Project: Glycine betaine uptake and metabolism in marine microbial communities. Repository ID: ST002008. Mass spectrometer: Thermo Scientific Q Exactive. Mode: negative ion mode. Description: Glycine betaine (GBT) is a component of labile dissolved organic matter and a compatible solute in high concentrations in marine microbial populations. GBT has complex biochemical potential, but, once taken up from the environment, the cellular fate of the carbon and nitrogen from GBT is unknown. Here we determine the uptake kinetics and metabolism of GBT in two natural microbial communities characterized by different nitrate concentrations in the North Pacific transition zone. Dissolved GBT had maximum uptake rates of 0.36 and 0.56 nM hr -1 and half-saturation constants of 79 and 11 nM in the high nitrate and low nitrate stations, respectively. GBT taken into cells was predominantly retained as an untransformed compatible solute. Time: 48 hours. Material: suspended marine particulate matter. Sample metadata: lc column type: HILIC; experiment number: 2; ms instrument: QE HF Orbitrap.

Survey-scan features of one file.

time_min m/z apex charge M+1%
16.18 183.0669 1.9e5 - -
16.18 210.0781 1.9e5 - -
16.18 101.0344 1.4e5 - -
16.19 82.0286 7.3e5 - -
16.19 60.8695 6.9e5 - -
16.19 150.0663 6.3e5 - -
16.19 61.0173 6.1e5 - -
16.19 149.0459 5.0e5 - -
16.19 162.0664 4.7e5 - -
16.19 125.0345 3.3e5 - -
16.19 137.0346 2.9e5 - -
16.19 69.0081 2.7e5 - -
16.19 140.0455 1.8e5 - -
16.19 256.9110 1.7e5 - -
16.19 113.0344 1.6e5 - -
16.19 164.0456 1.5e5 - -
16.19 160.0620 1.4e5 - -
16.19 179.0567 1.3e5 - -
16.19 120.0191 1.3e5 - -
16.19 174.0665 1.3e5 - -
16.21 61.0045 2.5e5 - -
16.24 63.9994 1.4e5 - -
16.27 61.0270 2.9e5 - -
16.30 67.0290 1.9e5 - -
16.32 61.0367 1.7e5 - -
16.32 190.9743 1.7e5 - -
16.33 112.9981 1.1e5 - -
16.33 105.9348 9.8e4 - -
16.35 210.0589 1.7e5 - -
16.36 280.9057 2.1e5 - -
16.38 61.0048 2.0e5 - -
16.38 101.0344 1.0e5 - -
16.41 141.0004 1.0e5 - -
16.43 85.0283 1.2e5 - -
16.47 61.9985 2.0e5 - -
16.47 286.8886 1.2e5 - -
16.51 60.9785 1.5e5 - -
16.51 346.8773 9.1e4 - -
16.52 214.9333 1.4e5 - -
16.55 61.0165 7.2e5 - -
16.55 60.8695 5.6e5 - -
16.55 214.0801 1.7e5 - -
16.55 166.0534 1.2e5 - -
16.57 92.0242 8.4e5 - -
16.57 82.0286 8.0e5 - -
16.57 82.0398 5.6e5 - -
16.57 95.0239 4.4e5 - -
16.57 97.0395 4.2e5 - -
16.57 99.0188 3.9e5 - -
16.57 111.0552 3.8e5 - -
16.57 111.0189 2.8e5 - -
16.57 67.0290 1.9e5 - -
16.57 173.0824 1.9e5 - -
16.57 304.9205 1.6e5 - -
16.57 253.9028 1.4e5 - -
16.57 101.0232 1.3e5 - -
16.57 222.9296 8.9e4 - -
16.58 148.0506 8.1e5 - -
16.58 121.0508 8.1e5 - -
16.58 131.0352 7.6e5 - -
16.58 163.0616 7.4e5 - -
16.58 136.0505 7.4e5 - -
16.58 134.0349 6.7e5 - -
16.58 130.0399 6.5e5 - -
16.58 122.0348 6.4e5 - -
16.58 105.0446 6.2e5 - -
16.58 171.0668 6.0e5 - -
16.58 157.0511 5.9e5 - -
16.58 66.0085 5.4e5 - -
16.58 133.0510 5.3e5 - -
16.58 159.0667 5.0e5 - -
16.58 107.0239 4.6e5 - -
16.58 150.0663 4.3e5 - -
16.58 186.0779 4.3e5 - -
16.58 108.0192 4.0e5 - -
16.58 123.0553 3.9e5 - -
16.58 175.0618 3.6e5 - -
16.58 121.0396 2.7e5 - -
16.58 187.0618 2.4e5 - -
16.58 125.0345 2.3e5 - -
16.58 198.0780 2.0e5 - -
16.58 146.0350 1.8e5 - -
16.58 134.0713 1.8e5 - -
16.58 164.0456 1.8e5 - -
16.58 184.0621 1.6e5 - -
16.58 63.9994 1.5e5 - -
16.58 61.0368 1.4e5 - -
16.58 210.0781 1.4e5 - -
16.58 123.0189 1.3e5 - -
16.58 165.0774 1.3e5 - -
16.58 94.0286 1.3e5 - -
16.60 118.0399 7.6e5 - -
16.60 120.0556 7.3e5 - -
16.60 147.0666 4.1e5 - -
16.60 216.0887 2.8e5 - -
16.60 144.0557 2.7e5 - -
16.60 161.0459 2.6e5 - -
16.60 160.0507 2.6e5 - -
16.60 173.0461 2.3e5 - -
16.60 146.0714 2.2e5 - -
16.60 133.0397 2.1e5 - -
16.60 135.0554 1.9e5 - -
16.60 119.0240 1.7e5 - -
16.60 161.0824 1.7e5 - -
16.60 174.0665 1.7e5 - -
16.60 92.0494 1.6e5 - -
16.60 158.0463 1.5e5 - -
16.60 96.0555 1.5e5 - -
16.60 228.0888 1.5e5 - -
16.60 200.0938 1.3e5 - -
16.62 61.0173 5.8e5 - -
16.62 227.8811 1.9e5 - -
16.66 206.9520 1.7e5 - -
16.66 123.9009 1.5e5 - -
16.68 180.9574 4.2e5 - -
16.68 61.0039 3.4e5 - -
16.68 238.9484 2.6e5 - -
16.71 133.0590 1.6e5 - -
16.73 338.8957 1.2e5 - -
16.74 227.8834 2.2e5 - -
16.74 61.0093 1.5e5 - -
16.74 100.0029 1.2e5 - -
16.76 100.0392 1.8e5 - -
16.82 166.0535 1.3e5 - -
16.82 141.0005 9.3e4 - -
16.87 248.9223 1.1e5 - -
16.88 202.0729 2.1e5 - -
16.88 146.0714 1.7e5 - -
16.90 114.9351 1.7e5 - -
16.90 133.0591 1.4e5 - -
16.90 95.9789 9.0e4 - -
16.90 165.0772 8.4e4 - -
16.91 74.0235 4.2e5 - -
16.91 189.0775 3.2e5 - -
16.91 67.0289 2.3e5 - -
16.91 190.0728 2.1e5 - -
16.91 69.0081 1.9e5 - -
16.91 76.9868 1.9e5 - -
16.91 127.0501 1.7e5 - -
16.91 133.0396 1.7e5 - -
16.91 165.0185 1.6e5 - -
16.91 253.9027 1.4e5 - -
16.91 110.0430 1.4e5 - -
16.91 140.0455 1.4e5 - -
16.91 112.9981 1.3e5 - -
16.91 173.0460 1.3e5 - -
16.91 96.0080 1.2e5 - -
16.91 96.0555 1.1e5 - -
16.91 101.0344 9.0e4 - -
16.93 203.9283 1.2e5 - -
16.95 90.0086 3.8e5 - -
16.95 172.0621 2.3e5 - -
16.95 216.0887 2.2e5 - -
16.95 116.0243 1.9e5 - -
16.95 108.0384 1.2e5 - -
16.96 131.0352 6.9e5 - -
16.96 121.0508 5.6e5 - -
16.98 94.9919 1.3e5 - -
16.98 80.9156 8.0e4 - -
16.99 227.8802 1.8e5 - -
16.99 117.0187 1.3e5 - -
16.99 162.9592 1.1e5 - -
17.05 60.9667 7.7e5 - -
17.07 66.0085 6.6e5 - -
17.07 82.0286 6.3e5 - -
17.07 110.0348 3.7e5 - -
17.07 138.0662 3.0e5 - -
17.07 137.0347 2.2e5 - -
17.07 161.0459 2.0e5 - -
17.07 190.0728 1.6e5 - -
17.07 111.0188 1.4e5 - -
17.07 88.0028 1.2e5 - -
17.10 61.0172 5.4e5 - -
17.10 72.0079 1.6e5 - -
17.13 60.8695 6.9e5 - -
17.13 272.9244 1.7e5 - -
17.13 244.9032 1.2e5 - -
17.13 183.0668 8.3e4 - -
17.15 94.9794 8.0e5 - -
17.15 236.9148 1.7e5 - -
17.16 101.0344 1.1e5 - -
17.18 131.0353 7.4e5 - -
17.18 146.0714 2.6e5 - -
17.18 198.0780 2.1e5 - -
17.18 228.0889 1.7e5 - -
17.18 150.0300 1.6e5 - -
17.18 94.0286 1.3e5 - -
17.18 96.0556 1.3e5 - -
17.18 166.0534 1.1e5 - -
17.18 156.0558 1.0e5 - -
17.20 123.9009 1.1e5 - -
17.21 122.0349 5.2e5 - -
17.21 159.0668 4.4e5 - -
17.21 162.0665 3.7e5 - -
17.21 172.0622 3.1e5 - -
17.21 187.0619 3.0e5 - -
17.21 160.0507 2.9e5 - -
17.21 202.0730 2.5e5 - -
17.21 119.0240 2.0e5 - -
17.21 184.0621 1.8e5 - -
17.23 203.9283 1.2e5 - -
17.24 135.9441 2.5e5 - -
17.27 60.9667 9.0e5 - -
17.29 138.0186 1.2e5 - -
17.29 214.9332 1.1e5 - -
17.31 148.0507 9.0e5 - -
17.31 120.0556 8.6e5 - -
17.31 131.0352 8.4e5 - -
17.31 134.0350 7.8e5 - -
17.31 163.0617 7.5e5 - -
17.31 130.0400 7.4e5 - -
17.31 121.0508 7.1e5 - -
17.31 107.0239 6.9e5 - -
17.31 118.0400 6.7e5 - -
17.31 157.0511 6.5e5 - -
17.31 95.0239 6.4e5 - -
17.31 124.0505 6.3e5 - -
17.31 133.0509 5.7e5 - -
17.31 159.0668 5.4e5 - -
17.31 175.0618 5.3e5 - -
17.31 110.0348 5.1e5 - -
17.31 150.0664 4.9e5 - -
17.31 171.0668 4.6e5 - -
17.31 189.0776 4.2e5 - -
17.31 111.0552 4.1e5 - -
17.31 149.0459 4.0e5 - -
17.31 111.0188 3.5e5 - -
17.31 173.0461 2.8e5 - -
17.31 202.0729 2.8e5 - -
17.31 146.0350 2.7e5 - -
17.31 152.0456 2.5e5 - -
17.31 216.0887 2.4e5 - -
17.31 117.0186 2.2e5 - -
17.31 171.1383 1.9e5 - -
17.31 135.0554 1.6e5 - -
17.34 60.8695 6.1e5 - -
17.34 61.0048 1.7e5 - -
17.35 123.9009 1.5e5 - -
17.35 60.9740 1.4e5 - -
17.38 92.0242 6.9e5 - -
17.38 148.0506 6.9e5 - -
17.38 82.0286 5.6e5 - -
17.38 96.0555 1.7e5 - -
17.40 90.0085 6.0e5 - -
17.40 105.0446 5.7e5 - -
17.40 146.0714 2.2e5 - -
17.40 133.0397 1.9e5 - -
17.42 60.9571 2.3e5 - -
17.42 339.9043 2.2e5 - -
17.43 134.9808 1.6e5 - -
17.43 105.9347 1.3e5 - -
17.45 60.9566 3.2e5 - -
17.46 199.1696 1.1e5 - -
17.48 61.0269 3.6e5 - -
17.48 63.9994 1.9e5 - -
17.48 244.9035 1.5e5 - -
17.48 101.0233 1.3e5 - -
17.49 89.0232 1.3e5 - -
17.49 138.0187 1.2e5 - -
17.49 222.9296 9.0e4 - -
17.49 129.0294 7.5e4 - -
17.51 214.9333 1.1e5 - -
17.53 115.0389 1.8e5 - -
17.54 110.0348 5.6e5 - -
17.54 61.0030 5.5e5 - -
17.54 80.0105 2.0e5 - -
17.56 92.0242 7.3e5 - -
17.56 105.0446 4.5e5 - -
17.56 227.8798 1.9e5 - -
17.56 84.0078 1.6e5 - -
17.57 60.9666 7.2e5 - -
17.57 76.9868 2.5e5 - -
17.57 67.0289 2.3e5 - -
17.57 152.0456 2.1e5 - -
17.57 113.0345 1.6e5 - -
17.57 150.0300 1.6e5 - -
17.57 85.0283 8.9e4 - -
17.59 166.0535 1.2e5 - -
17.60 141.0004 1.1e5 - -
17.62 148.0507 9.2e5 - -
17.62 131.0353 6.6e5 - -
17.62 159.0668 4.8e5 - -
17.62 186.0779 4.6e5 - -
17.62 93.0082 2.6e5 - -
17.62 160.0507 2.5e5 - -
17.62 146.0715 2.3e5 - -
17.62 146.0350 2.1e5 - -
17.62 166.0614 2.0e5 - -
17.62 173.0461 1.9e5 - -
17.62 173.0824 1.9e5 - -
17.62 135.0553 1.6e5 - -
17.62 201.0777 1.1e5 - -
17.64 61.0166 7.6e5 - -
17.64 122.0348 6.7e5 - -
17.64 107.0239 4.3e5 - -
17.64 161.0460 1.8e5 - -
17.64 129.0910 1.4e5 - -
17.65 61.0029 4.5e5 - -
17.65 214.0799 1.8e5 - -
17.65 133.9840 1.1e5 - -
17.67 60.8695 5.9e5 - -
17.67 61.0067 1.3e5 - -
17.67 203.9284 1.1e5 - -
17.68 100.0392 1.5e5 - -
17.68 190.9743 1.4e5 - -
17.68 157.0113 1.1e5 - -
17.70 61.0099 2.0e5 - -
17.71 272.9243 1.5e5 - -
17.73 244.9033 1.3e5 - -
17.75 61.1145 7.2e5 - -
17.75 61.0269 2.9e5 - -
17.75 206.9520 1.8e5 - -
17.75 133.0590 1.1e5 - -
17.76 256.9110 1.8e5 - -
17.76 338.8965 1.2e5 - -
17.76 190.9181 7.5e4 - -
17.78 84.0191 1.0e5 - -
17.78 158.0465 7.9e4 - -
17.79 66.0085 6.4e5 - -
17.79 157.0510 5.0e5 - -
17.79 131.0353 4.9e5 - -
17.79 125.0346 2.6e5 - -
17.79 172.0621 2.4e5 - -
17.79 116.0243 1.7e5 - -
17.79 146.0714 1.6e5 - -
17.79 88.0028 1.0e5 - -
17.79 188.0572 9.2e4 - -
17.81 60.9668 8.8e5 - -
17.81 61.0165 5.8e5 - -
17.81 118.0399 4.3e5 - -
17.81 133.0509 3.5e5 - -
17.81 202.0730 2.2e5 - -
17.81 253.9026 2.1e5 - -
17.81 216.0887 2.0e5 - -
17.81 161.0460 1.9e5 - -
17.81 157.0115 1.2e5 - -
17.82 82.0286 6.7e5 - -
17.82 119.0603 1.0e5 - -
17.84 72.0079 1.6e5 - -
17.84 244.9033 1.2e5 - -
17.86 61.0018 6.7e5 - -
17.87 61.0358 3.3e5 - -
17.87 60.9572 2.2e5 - -
17.89 172.9760 2.4e5 - -
17.89 190.0728 1.6e5 - -
17.89 348.8701 9.4e4 - -
17.89 204.0888 7.7e4 - -
17.90 131.0353 5.2e5 - -
17.90 118.0399 4.5e5 - -
17.90 69.0081 1.6e5 - -
17.90 119.0240 1.6e5 - -
17.92 63.9994 1.6e5 - -
17.92 286.8885 1.3e5 - -
17.92 162.9592 1.0e5 - -
17.92 80.9156 9.3e4 - -
17.93 346.8770 8.9e4 - -
17.95 61.9982 2.0e5 - -
17.98 133.0397 1.6e5 - -
17.98 133.9840 1.6e5 - -
17.98 108.0555 1.3e5 - -
17.98 228.0887 1.1e5 - -
18.00 202.0729 1.7e5 - -
18.00 184.0621 1.4e5 - -
18.01 133.0590 9.3e4 - -
18.03 61.0018 5.7e5 - -
18.03 214.9333 1.3e5 - -
18.04 60.9566 2.5e5 - -
18.04 339.9043 1.4e5 - -
18.04 253.9027 1.2e5 - -
18.06 65.0133 8.6e5 - -
18.06 68.0130 7.6e5 - -
18.06 67.0289 1.8e5 - -
18.06 138.0186 1.5e5 - -
18.06 304.9202 1.3e5 - -
18.08 136.0506 8.6e5 - -
18.08 159.0668 4.1e5 - -
18.08 117.0185 1.2e5 - -
18.09 141.0004 1.1e5 - -
18.11 96.0555 1.1e5 - -
18.12 60.9785 2.6e5 - -
18.14 171.1382 1.4e5 - -
18.15 61.0017 7.8e5 - -
18.15 134.0349 5.2e5 - -
18.15 150.0663 4.0e5 - -
18.15 188.9537 2.3e5 - -
18.15 93.0082 2.0e5 - -
18.17 121.0508 6.3e5 - -
18.17 265.9102 1.7e5 - -
18.17 161.0459 1.6e5 - -
18.19 60.8695 4.7e5 - -
18.19 96.9686 1.1e5 - -
18.19 88.0028 1.0e5 - -
18.20 227.8800 2.3e5 - -
18.22 60.9666 7.9e5 - -
18.27 157.0511 5.3e5 - -
18.27 66.0085 4.4e5 - -
18.27 113.0345 1.5e5 - -
18.27 185.0825 1.4e5 - -
18.27 127.0502 1.2e5 - -
18.27 138.0298 1.1e5 - -
